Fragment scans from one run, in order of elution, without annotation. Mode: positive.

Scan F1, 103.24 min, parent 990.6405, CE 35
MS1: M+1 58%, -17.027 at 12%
{312.301, 7%}
{553.405, 7%}
{577.656, 8%}
{585.572, 7%}
{595.797, 8%}
{603.599, 7%}
{615.678, 9%}
{651.404, 100%}
{652.296, 11%}
{674.485, 15%}
{683.677, 11%}
{707.422, 9%}
{710.529, 17%}
{711.824, 9%}
{714.184, 11%}
{906.680, 10%}
{922.894, 8%}
{940.654, 8%}

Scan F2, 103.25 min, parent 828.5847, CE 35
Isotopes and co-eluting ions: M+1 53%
{284.933, 17%}
{408.380, 19%}
{475.233, 53%}
{493.152, 44%}
{495.367, 23%}
{496.454, 100%}
{511.456, 28%}
{521.620, 55%}
{522.741, 52%}
{523.510, 24%}
{524.737, 25%}
{525.616, 29%}
{550.115, 48%}
{551.044, 31%}
{573.759, 58%}
{754.106, 57%}
{795.985, 26%}
{809.307, 33%}

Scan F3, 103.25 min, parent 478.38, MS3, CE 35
{419.296, 100%}

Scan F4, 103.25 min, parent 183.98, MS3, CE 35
{59.908, 13%}
{85.948, 100%}
{124.950, 30%}

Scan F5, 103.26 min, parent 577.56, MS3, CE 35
{166.846, 6%}
{228.918, 5%}
{240.709, 25%}
{247.137, 19%}
{299.089, 7%}
{307.253, 10%}
{313.516, 8%}
{323.559, 9%}
{325.319, 100%}
{407.386, 8%}
{561.669, 78%}

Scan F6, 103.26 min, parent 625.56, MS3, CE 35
{373.239, 100%}
{389.361, 4%}
{390.920, 24%}

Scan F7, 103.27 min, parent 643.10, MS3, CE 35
{498.008, 100%}

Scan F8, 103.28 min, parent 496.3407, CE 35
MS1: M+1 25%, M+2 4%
{184.073, 68%}
{478.393, 100%}

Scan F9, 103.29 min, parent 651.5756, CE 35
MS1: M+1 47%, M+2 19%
{265.320, 6%}
{311.188, 7%}
{351.211, 10%}
{369.231, 33%}
{577.625, 100%}
{595.285, 45%}
{615.992, 6%}
{633.438, 6%}

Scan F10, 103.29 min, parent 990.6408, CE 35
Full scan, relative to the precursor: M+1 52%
{317.072, 43%}
{595.010, 30%}
{615.470, 80%}
{651.576, 100%}
{652.364, 9%}
{697.350, 30%}
{769.653, 11%}
{804.661, 23%}
{973.111, 43%}

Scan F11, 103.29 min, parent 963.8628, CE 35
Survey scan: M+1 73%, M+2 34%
{373.165, 10%}
{390.976, 4%}
{429.312, 5%}
{625.481, 100%}
{642.762, 30%}
{890.018, 19%}

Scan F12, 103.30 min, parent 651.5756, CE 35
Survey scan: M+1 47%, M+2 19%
{266.308, 9%}
{311.246, 6%}
{311.987, 5%}
{351.295, 19%}
{352.389, 14%}
{369.308, 35%}
{435.260, 6%}
{535.455, 5%}
{536.709, 5%}
{577.594, 72%}
{578.667, 100%}
{595.499, 32%}
{596.554, 54%}
{603.095, 10%}
{634.700, 42%}

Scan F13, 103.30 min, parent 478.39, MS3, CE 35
{283.479, 10%}
{419.312, 100%}

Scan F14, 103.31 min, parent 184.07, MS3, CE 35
{59.967, 14%}
{86.060, 100%}
{124.897, 15%}

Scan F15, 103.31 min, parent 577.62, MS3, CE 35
{228.992, 13%}
{240.551, 48%}
{293.271, 34%}
{307.203, 37%}
{325.236, 100%}
{423.544, 11%}
{475.273, 43%}
{561.685, 28%}

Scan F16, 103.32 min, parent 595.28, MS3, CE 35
{227.574, 5%}
{577.518, 100%}

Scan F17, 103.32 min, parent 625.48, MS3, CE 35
{225.983, 5%}
{373.301, 100%}
{391.197, 6%}

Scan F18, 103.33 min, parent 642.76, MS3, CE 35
{234.667, 100%}

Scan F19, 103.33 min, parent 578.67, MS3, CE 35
{239.265, 87%}
{323.266, 16%}
{325.320, 100%}
{326.569, 62%}
{409.084, 33%}
{533.389, 12%}

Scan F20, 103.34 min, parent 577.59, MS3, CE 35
{307.321, 30%}
{325.400, 100%}
{342.763, 22%}
{464.962, 11%}
{561.795, 19%}

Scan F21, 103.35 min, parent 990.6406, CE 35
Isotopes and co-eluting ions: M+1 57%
{519.367, 18%}
{594.625, 18%}
{597.534, 45%}
{615.094, 22%}
{651.577, 100%}
{653.660, 23%}
{665.482, 16%}
{676.328, 20%}
{680.680, 34%}
{684.618, 17%}
{694.600, 18%}
{732.751, 22%}
{757.052, 20%}
{759.441, 18%}
{919.599, 19%}
{934.675, 36%}
{939.539, 17%}
{972.424, 44%}

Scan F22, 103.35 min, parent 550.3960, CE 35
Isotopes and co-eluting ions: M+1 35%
{515.320, 100%}
{532.880, 6%}

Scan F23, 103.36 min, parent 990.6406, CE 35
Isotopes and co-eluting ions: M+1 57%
{478.148, 41%}
{496.267, 67%}
{577.618, 32%}
{589.464, 19%}
{615.524, 50%}
{616.793, 22%}
{635.418, 19%}
{652.439, 100%}
{653.268, 23%}
{679.683, 19%}
{683.470, 28%}
{712.473, 21%}
{785.825, 20%}
{824.149, 68%}
{878.484, 32%}
{961.331, 51%}
{972.713, 20%}
{975.026, 29%}

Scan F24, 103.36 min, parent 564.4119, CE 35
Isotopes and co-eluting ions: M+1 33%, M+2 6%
{415.265, 8%}
{497.103, 19%}
{515.274, 100%}

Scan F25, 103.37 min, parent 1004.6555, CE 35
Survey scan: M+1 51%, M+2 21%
{496.374, 12%}
{519.945, 12%}
{521.751, 9%}
{531.521, 40%}
{543.448, 12%}
{561.251, 8%}
{597.389, 16%}
{599.341, 8%}
{603.521, 8%}
{613.580, 51%}
{615.492, 100%}
{675.440, 11%}
{681.710, 12%}
{709.319, 8%}
{826.353, 9%}
{916.318, 19%}
{968.724, 15%}
{986.526, 45%}

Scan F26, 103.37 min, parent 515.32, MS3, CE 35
{231.094, 10%}
{341.353, 100%}
{397.421, 13%}
{415.327, 23%}
{441.455, 5%}
{497.189, 36%}

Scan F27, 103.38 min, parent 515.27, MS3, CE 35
{175.058, 9%}
{230.974, 16%}
{341.390, 100%}
{397.301, 30%}
{415.342, 40%}
{441.461, 7%}
{496.744, 13%}
{497.346, 36%}

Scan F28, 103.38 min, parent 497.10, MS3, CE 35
{156.971, 20%}
{173.846, 8%}
{322.738, 8%}
{397.391, 100%}
{423.469, 15%}
{441.485, 70%}

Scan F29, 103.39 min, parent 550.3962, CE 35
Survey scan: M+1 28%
{515.235, 100%}
{532.921, 8%}

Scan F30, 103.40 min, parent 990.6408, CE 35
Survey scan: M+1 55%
{405.190, 98%}
{478.437, 68%}
{496.365, 80%}
{616.678, 37%}
{639.784, 40%}
{652.170, 69%}
{653.293, 100%}
{667.554, 26%}
{679.518, 53%}
{683.578, 87%}
{684.771, 26%}
{697.401, 30%}
{711.403, 67%}
{734.417, 26%}
{843.751, 24%}
{855.188, 29%}
{923.653, 36%}
{941.839, 37%}

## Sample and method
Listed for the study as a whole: food metagenome, blank sample
Acquired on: LTQ-FT (Thermo Fisher Scientific)
Sample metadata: food: Bread; organism: food metagenome
Data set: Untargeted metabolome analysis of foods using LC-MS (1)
